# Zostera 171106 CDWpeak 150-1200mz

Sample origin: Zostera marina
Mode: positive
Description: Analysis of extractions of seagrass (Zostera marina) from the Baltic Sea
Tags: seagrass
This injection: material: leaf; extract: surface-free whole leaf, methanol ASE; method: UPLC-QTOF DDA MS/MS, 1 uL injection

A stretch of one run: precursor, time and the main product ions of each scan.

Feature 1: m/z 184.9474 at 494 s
166.098 ... 59; 169.095 ... 65; 170.115 ... 100; 178.993 ... 62

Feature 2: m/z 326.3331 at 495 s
215.884 ... 7; 243.883 ... 100; 244.884 ... 10; 245.881 ... 41; 285.105 ... 21; 285.164 ... 10

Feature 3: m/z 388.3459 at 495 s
296.327 ... 4; 339.382 ... 7; 351.385 ... 8; 369.393 ... 100; 370.395 ... 17

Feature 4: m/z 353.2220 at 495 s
272.873 ... 5; 313.221 ... 18; 318.239 ... 100; 319.244 ... 9

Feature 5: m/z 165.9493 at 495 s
155.969 ... 89; 163.053 ... 100

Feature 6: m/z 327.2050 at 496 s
243.885 ... 71; 244.887 ... 28; 245.881 ... 100; 246.880 ... 16; 285.098 ... 51; 285.169 ... 22

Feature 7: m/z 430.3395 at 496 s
311.295 ... 100; 312.299 ... 20

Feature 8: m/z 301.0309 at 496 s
161.097 ... 31; 184.223 ... 38; 195.069 ... 34; 201.147 ... 35; 217.888 ... 100; 235.911 ... 43; 247.222 ... 31; 259.246 ... 79;
260.240 ... 44; 263.207 ... 65; 263.225 ... 54; 264.035 ... 40; 285.200 ... 51

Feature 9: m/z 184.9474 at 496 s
153.877 ... 63; 157.097 ... 56; 158.103 ... 100; 159.109 ... 98; 170.070 ... 65; 171.108 ... 53; 177.093 ... 67

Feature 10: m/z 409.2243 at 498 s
159.120 ... 5; 165.086 ... 11; 165.097 ... 7; 173.098 ... 5; 175.110 ... 6; 176.118 ... 5; 199.109 ... 5; 201.023 ... 5;
203.139 ... 13; 204.149 ... 6; 209.140 ... 7; 209.157 ... 6; 221.154 ... 49; 229.160 ... 7; 233.153 ... 5; 234.157 ... 5;
234.166 ... 13; 247.166 ... 6; 300.209 ... 5; 313.225 ... 5; 353.214 ... 6; 368.236 ... 5; 371.150 ... 9; 371.167 ... 15;
376.403 ... 7; 391.259 ... 7; 394.406 ... 100; 395.408 ... 8

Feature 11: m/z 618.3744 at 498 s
157.104 ... 89; 159.117 ... 67; 160.090 ... 36; 167.106 ... 61; 169.098 ... 46; 171.116 ... 91; 173.134 ... 57; 181.101 ... 38;
181.127 ... 38; 183.118 ... 72; 185.133 ... 48; 197.135 ... 63; 209.133 ... 61; 211.143 ... 58; 213.130 ... 40; 215.140 ... 35;
221.134 ... 38; 221.159 ... 82; 225.158 ... 67; 233.148 ... 68; 233.158 ... 100; 237.166 ... 59; 255.178 ... 49; 263.183 ... 36;
273.189 ... 38; 285.191 ... 36; 287.200 ... 51; 383.265 ... 47

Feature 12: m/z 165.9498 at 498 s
149.990 ... 100

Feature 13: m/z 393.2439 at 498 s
355.153 ... 100; 356.164 ... 4; 393.248 ... 9

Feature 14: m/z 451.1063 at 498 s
177.021 ... 17; 190.041 ... 18; 191.041 ... 29; 210.057 ... 12; 223.146 ... 21; 249.175 ... 12; 275.226 ... 14; 289.135 ... 12;
289.155 ... 20; 290.150 ... 18; 307.186 ... 11; 308.185 ... 17; 311.295 ... 12; 325.217 ... 12; 333.158 ... 21; 352.331 ... 16;
352.809 ... 12; 369.087 ... 15; 370.111 ... 11; 371.159 ... 100; 372.164 ... 39; 377.304 ... 24; 396.416 ... 13; 413.202 ... 35;
413.250 ... 12; 413.264 ... 22; 413.285 ... 28; 414.197 ... 19

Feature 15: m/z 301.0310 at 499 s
167.102 ... 100; 201.127 ... 86; 215.150 ... 44; 215.955 ... 50; 217.888 ... 56; 231.212 ... 42; 241.191 ... 76; 241.263 ... 70;
260.100 ... 48; 261.222 ... 52; 262.230 ... 47; 264.118 ... 45; 264.205 ... 45; 282.214 ... 42; 282.282 ... 52; 286.219 ... 48

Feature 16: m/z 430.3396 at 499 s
311.294 ... 100; 312.298 ... 24

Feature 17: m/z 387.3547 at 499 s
269.243 ... 4; 296.329 ... 7; 338.378 ... 5; 350.381 ... 9; 368.390 ... 100; 369.383 ... 7; 369.397 ... 24

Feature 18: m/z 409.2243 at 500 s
151.076 ... 11; 157.100 ... 17; 159.115 ... 18; 165.088 ... 29; 171.120 ... 9; 175.118 ... 19; 189.130 ... 10; 201.021 ... 15;
203.141 ... 31; 207.142 ... 13; 209.149 ... 14; 221.152 ... 100; 222.157 ... 25; 229.162 ... 9; 234.166 ... 37; 287.198 ... 10;
300.208 ... 12; 313.215 ... 14; 314.219 ... 9; 327.073 ... 12; 329.154 ... 14; 329.209 ... 16; 369.246 ... 9; 371.118 ... 15;
371.166 ... 36; 394.393 ... 28; 394.407 ... 68; 395.411 ... 12

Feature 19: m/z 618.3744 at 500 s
157.102 ... 96; 159.117 ... 61; 163.112 ... 50; 167.105 ... 37; 171.109 ... 42; 171.119 ... 47; 175.148 ... 38; 181.123 ... 64;
183.116 ... 48; 187.112 ... 38; 197.126 ... 44; 197.136 ... 47; 199.150 ... 60; 203.147 ... 38; 209.130 ... 63; 211.145 ... 46;
213.164 ... 45; 221.145 ... 39; 221.158 ... 46; 225.148 ... 63; 225.170 ... 37; 233.154 ... 100; 237.166 ... 47; 247.148 ... 39;
255.174 ... 75; 270.196 ... 44; 273.184 ... 37; 299.204 ... 46

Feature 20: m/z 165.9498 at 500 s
149.986 ... 100

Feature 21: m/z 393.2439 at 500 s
355.152 ... 100; 356.162 ... 10

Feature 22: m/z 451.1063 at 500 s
176.031 ... 12; 177.023 ... 20; 189.047 ... 16; 191.032 ... 22; 191.044 ... 11; 192.040 ... 18; 193.031 ... 14; 209.053 ... 11;
287.138 ... 11; 287.150 ... 12; 288.155 ... 13; 289.136 ... 13; 289.151 ... 28; 307.192 ... 15; 332.146 ... 12; 332.162 ... 17;
363.194 ... 14; 365.184 ... 17; 368.113 ... 16; 369.093 ... 25; 369.109 ... 21; 371.108 ... 13; 371.171 ... 100; 410.123 ... 13;
411.198 ... 18; 413.197 ... 13; 413.271 ... 38; 414.286 ... 12

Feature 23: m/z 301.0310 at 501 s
163.116 ... 19; 171.114 ... 14; 173.125 ... 53; 173.135 ... 100; 185.122 ... 17; 214.087 ... 20; 218.907 ... 15; 231.173 ... 15;
255.209 ... 77; 256.218 ... 14; 261.247 ... 14; 263.150 ... 23; 265.197 ... 15; 282.196 ... 20; 284.153 ... 14; 284.298 ... 22

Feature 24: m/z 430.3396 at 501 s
311.295 ... 100; 312.298 ... 14

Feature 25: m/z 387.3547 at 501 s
169.102 ... 5; 173.138 ... 4; 197.134 ... 4; 209.135 ... 4; 254.249 ... 7; 269.241 ... 5; 277.192 ... 5; 294.201 ... 6;
296.331 ... 8; 297.330 ... 4; 297.341 ... 5; 324.369 ... 4; 326.210 ... 5; 338.374 ... 6; 341.193 ... 5; 341.212 ... 4;
347.287 ... 5; 350.376 ... 12; 350.388 ... 16; 351.377 ... 6; 368.390 ... 100; 369.394 ... 54; 370.401 ... 6; 373.264 ... 4;
382.179 ... 4

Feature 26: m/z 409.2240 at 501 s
157.111 ... 11; 159.120 ... 22; 165.091 ... 58; 175.112 ... 21; 177.097 ... 13; 183.113 ... 19; 183.122 ... 14; 190.136 ... 10;
203.142 ... 32; 204.149 ... 13; 207.139 ... 14; 209.152 ... 14; 221.152 ... 100; 221.165 ... 23; 222.156 ... 14; 233.155 ... 13;
234.162 ... 46; 247.167 ... 13; 287.199 ... 20; 299.196 ... 10; 300.207 ... 27; 301.219 ... 15; 312.216 ... 11; 313.215 ... 20;
371.173 ... 31; 391.263 ... 17; 394.386 ... 13; 394.409 ... 24

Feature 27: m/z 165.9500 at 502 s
155.976 ... 100

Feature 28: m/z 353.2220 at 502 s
173.136 ... 17; 175.149 ... 10; 193.033 ... 10; 241.763 ... 11; 243.210 ... 19; 254.866 ... 41; 254.879 ... 27; 261.212 ... 20;
261.226 ... 73; 262.229 ... 11; 269.103 ... 10; 272.868 ... 13; 272.879 ... 46; 295.896 ... 29; 311.124 ... 23; 313.204 ... 32;
313.215 ... 100; 314.204 ... 14; 315.087 ... 9; 315.234 ... 16; 315.344 ... 9

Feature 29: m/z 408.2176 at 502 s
151.073 ... 16; 161.098 ... 24; 165.095 ... 45; 171.119 ... 19; 175.108 ... 18; 175.114 ... 17; 176.113 ... 18; 181.121 ... 20;
197.133 ... 20; 202.165 ... 16; 207.136 ... 23; 221.155 ... 100; 234.168 ... 48; 263.167 ... 24; 292.201 ... 16; 322.895 ... 19;
327.085 ... 24; 329.209 ... 22; 364.241 ... 15; 364.406 ... 18; 368.391 ... 32; 369.134 ... 35; 369.233 ... 20; 369.383 ... 15;
371.155 ... 61; 371.173 ... 91; 394.403 ... 61; 403.862 ... 23

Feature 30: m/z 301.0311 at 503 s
165.128 ... 43; 173.135 ... 63; 177.165 ... 31; 217.884 ... 79; 222.113 ... 32; 228.145 ... 32; 243.912 ... 33; 255.215 ... 53;
259.049 ... 30; 261.178 ... 35; 261.235 ... 43; 262.097 ... 35; 263.023 ... 52; 273.089 ... 100; 273.102 ... 31; 286.225 ... 42;
287.104 ... 30

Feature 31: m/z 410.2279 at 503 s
161.139 ... 14; 162.144 ... 10; 193.199 ... 11; 201.023 ... 20; 203.148 ... 11; 223.152 ... 10; 305.670 ... 11; 314.214 ... 10;
330.083 ... 10; 351.182 ... 10; 368.392 ... 28; 369.192 ... 10; 369.259 ... 10; 371.142 ... 37; 371.166 ... 100; 371.183 ... 29;
373.110 ... 12; 373.263 ... 10; 377.359 ... 15; 394.383 ... 10; 394.401 ... 41; 394.413 ... 34; 394.426 ... 21; 395.395 ... 12;
396.419 ... 52; 396.430 ... 23

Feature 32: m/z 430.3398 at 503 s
311.294 ... 100; 312.298 ... 18

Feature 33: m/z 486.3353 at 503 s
159.130 ... 43; 178.153 ... 51; 189.041 ... 60; 208.121 ... 35; 213.062 ... 41; 246.225 ... 40; 365.149 ... 76; 366.100 ... 35;
366.130 ... 50; 407.131 ... 38; 408.111 ... 46; 408.132 ... 64; 430.252 ... 44; 450.403 ... 40; 450.422 ... 100

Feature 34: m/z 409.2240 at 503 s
155.090 ... 17; 157.098 ... 19; 165.089 ... 23; 187.031 ... 17; 189.126 ... 17; 217.164 ... 25; 221.148 ... 33; 221.158 ... 19;
234.157 ... 21; 263.165 ... 15; 287.147 ... 18; 327.227 ... 24; 334.238 ... 17; 337.954 ... 15; 364.394 ... 19; 368.391 ... 47;
369.245 ... 24; 371.140 ... 33; 371.163 ... 46; 371.179 ... 79; 371.195 ... 25; 372.165 ... 16; 392.347 ... 23; 393.285 ... 33;
394.284 ... 16; 394.409 ... 100; 402.841 ... 15; 409.228 ... 24

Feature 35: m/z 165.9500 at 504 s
152.071 ... 63; 152.129 ... 75; 153.065 ... 100

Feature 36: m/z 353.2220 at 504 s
163.140 ... 7; 175.133 ... 8; 226.074 ... 5; 243.211 ... 7; 254.867 ... 44; 262.226 ... 8; 271.121 ... 18; 272.880 ... 27;
272.891 ... 9; 273.882 ... 17; 295.894 ... 7; 295.902 ... 12; 296.900 ... 7; 311.126 ... 12; 311.182 ... 6; 311.258 ... 6;
313.216 ... 100; 314.178 ... 17; 314.220 ... 20; 314.232 ... 6; 315.189 ... 15; 315.229 ... 15; 338.376 ... 23; 338.389 ... 23;
339.380 ... 6; 353.222 ... 7

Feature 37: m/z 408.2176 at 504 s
165.129 ... 28; 185.143 ... 33; 201.020 ... 23; 203.017 ... 27; 215.135 ... 30; 234.155 ... 23; 251.127 ... 25; 277.143 ... 48;
285.108 ... 32; 285.121 ... 45; 285.134 ... 24; 329.197 ... 23; 329.239 ... 27; 366.412 ... 24; 367.202 ... 29; 367.227 ... 51;
367.243 ... 36; 367.384 ... 29; 368.231 ... 70; 368.390 ... 54; 369.117 ... 55; 369.135 ... 59; 369.210 ... 30; 371.166 ... 82;
371.189 ... 34; 381.243 ... 34; 394.407 ... 100

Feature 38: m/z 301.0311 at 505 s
189.165 ... 30; 212.242 ... 82; 219.008 ... 67; 219.995 ... 32; 222.114 ... 31; 259.199 ... 27; 261.105 ... 31; 262.139 ... 48;
262.959 ... 48; 263.151 ... 38; 264.201 ... 100; 284.231 ... 30; 285.159 ... 63; 285.199 ... 32; 285.222 ... 34; 286.222 ... 31

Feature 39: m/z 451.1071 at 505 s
160.095 ... 8; 169.044 ... 9; 174.140 ... 8; 191.056 ... 7; 192.039 ... 8; 212.079 ... 8; 222.111 ... 10; 226.159 ... 14;
277.171 ... 8; 285.160 ... 9; 289.151 ... 14; 297.101 ... 7; 301.078 ... 9; 307.175 ... 10; 327.176 ... 7; 333.179 ... 10;
369.153 ... 14; 371.119 ... 7; 371.162 ... 100; 372.171 ... 12; 375.370 ... 10; 379.217 ... 7; 390.343 ... 9; 411.253 ... 10;
412.165 ... 7; 412.203 ... 7; 413.269 ... 58; 415.320 ... 8

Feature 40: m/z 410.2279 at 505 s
159.127 ... 13; 201.093 ... 9; 237.139 ... 10; 265.146 ... 10; 284.017 ... 16; 329.141 ... 9; 330.831 ... 13; 331.665 ... 10;
339.295 ... 13; 348.298 ... 10; 368.382 ... 28; 369.130 ... 10; 369.235 ... 10; 371.152 ... 31; 371.171 ... 86; 371.192 ... 21;
372.171 ... 22; 373.116 ... 12; 373.164 ... 19; 394.389 ... 10; 394.399 ... 19; 394.421 ... 23; 395.409 ... 26; 396.421 ... 100;
400.680 ... 11

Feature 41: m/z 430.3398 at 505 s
311.295 ... 100; 312.302 ... 21; 412.287 ... 13

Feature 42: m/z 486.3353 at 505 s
150.126 ... 31; 171.106 ... 29; 178.155 ... 76; 184.072 ... 27; 189.043 ... 52; 197.046 ... 45; 246.232 ... 32; 287.151 ... 65;
296.985 ... 28; 363.118 ... 31; 365.151 ... 100; 366.105 ... 28; 367.103 ... 74; 367.367 ... 30; 367.791 ... 30; 371.224 ... 38;
385.748 ... 29; 394.355 ... 29; 406.121 ... 40; 407.130 ... 59; 414.019 ... 29; 425.292 ... 38; 426.281 ... 31; 447.142 ... 35;
450.415 ... 76; 450.434 ... 32; 451.410 ... 30; 468.524 ... 39

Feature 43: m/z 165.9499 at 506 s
153.839 ... 100

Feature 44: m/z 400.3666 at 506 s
283.263 ... 43; 284.267 ... 7; 352.398 ... 4; 364.391 ... 8; 382.405 ... 100; 383.408 ... 22

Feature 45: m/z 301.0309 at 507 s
150.133 ... 100; 161.099 ... 60; 185.127 ... 34; 217.884 ... 37; 219.103 ... 36; 221.994 ... 36; 223.153 ... 32; 259.055 ... 30;
259.122 ... 47; 260.942 ... 30; 261.109 ... 57; 261.169 ... 34; 262.197 ... 39; 263.152 ... 45; 264.202 ... 57; 273.146 ... 54;
282.208 ... 42

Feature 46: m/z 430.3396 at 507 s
311.295 ... 100; 312.300 ... 20; 430.334 ... 7

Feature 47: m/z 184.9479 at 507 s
159.112 ... 86; 165.088 ... 43; 166.121 ... 51; 168.077 ... 100; 169.067 ... 39; 169.093 ... 59; 172.083 ... 43; 173.077 ... 41

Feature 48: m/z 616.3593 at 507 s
159.113 ... 37; 165.061 ... 51; 169.101 ... 59; 171.121 ... 38; 173.132 ... 82; 175.141 ... 65; 181.125 ... 75; 183.121 ... 37;
195.099 ... 53; 197.135 ... 59; 203.143 ... 54; 211.117 ... 39; 211.143 ... 48; 211.158 ... 37; 221.153 ... 100; 225.146 ... 39;
233.151 ... 99; 235.155 ... 44; 243.173 ... 39; 270.202 ... 47; 286.196 ... 41; 287.184 ... 37; 287.201 ... 47; 335.240 ... 39;
342.251 ... 43; 353.248 ... 41; 367.265 ... 60; 571.222 ... 39

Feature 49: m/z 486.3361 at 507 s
153.135 ... 27; 155.108 ... 32; 189.039 ... 41; 200.149 ... 48; 230.147 ... 25; 247.170 ... 26; 255.169 ... 27; 274.141 ... 29;
285.225 ... 26; 360.173 ... 25; 366.119 ... 29; 366.146 ... 45; 367.114 ... 46; 375.381 ... 33; 394.346 ... 56; 398.319 ... 33;
401.083 ... 29; 407.121 ... 30; 407.148 ... 50; 408.102 ... 25; 408.123 ... 45; 409.361 ... 29; 441.219 ... 32; 445.128 ... 25;
445.295 ... 29; 450.378 ... 33; 450.422 ... 68; 486.343 ... 100

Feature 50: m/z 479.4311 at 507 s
163.142 ... 22; 163.151 ... 31; 167.145 ... 65; 171.140 ... 19; 181.155 ... 30; 191.179 ... 41; 192.186 ... 15; 195.174 ... 29;
200.182 ... 15; 209.183 ... 13; 209.194 ... 14; 210.198 ... 14; 219.208 ... 36; 219.219 ... 65; 220.212 ... 14; 228.143 ... 15;
237.222 ... 100; 255.231 ... 56; 327.650 ... 15; 334.204 ... 20; 355.105 ... 31; 390.178 ... 17; 397.174 ... 27; 398.116 ... 15;
439.327 ... 18; 441.302 ... 29; 444.377 ... 16; 461.468 ... 19

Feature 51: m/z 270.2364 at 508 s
155.036 ... 57; 158.149 ... 86; 158.157 ... 56; 160.970 ... 51; 169.152 ... 35; 185.130 ... 45; 190.167 ... 33; 191.973 ... 37;
196.007 ... 35; 215.084 ... 34; 225.111 ... 40; 227.143 ... 85; 228.234 ... 70; 229.869 ... 33; 231.108 ... 43; 238.987 ... 46;
255.171 ... 34; 255.207 ... 100; 255.222 ... 53; 264.048 ... 33
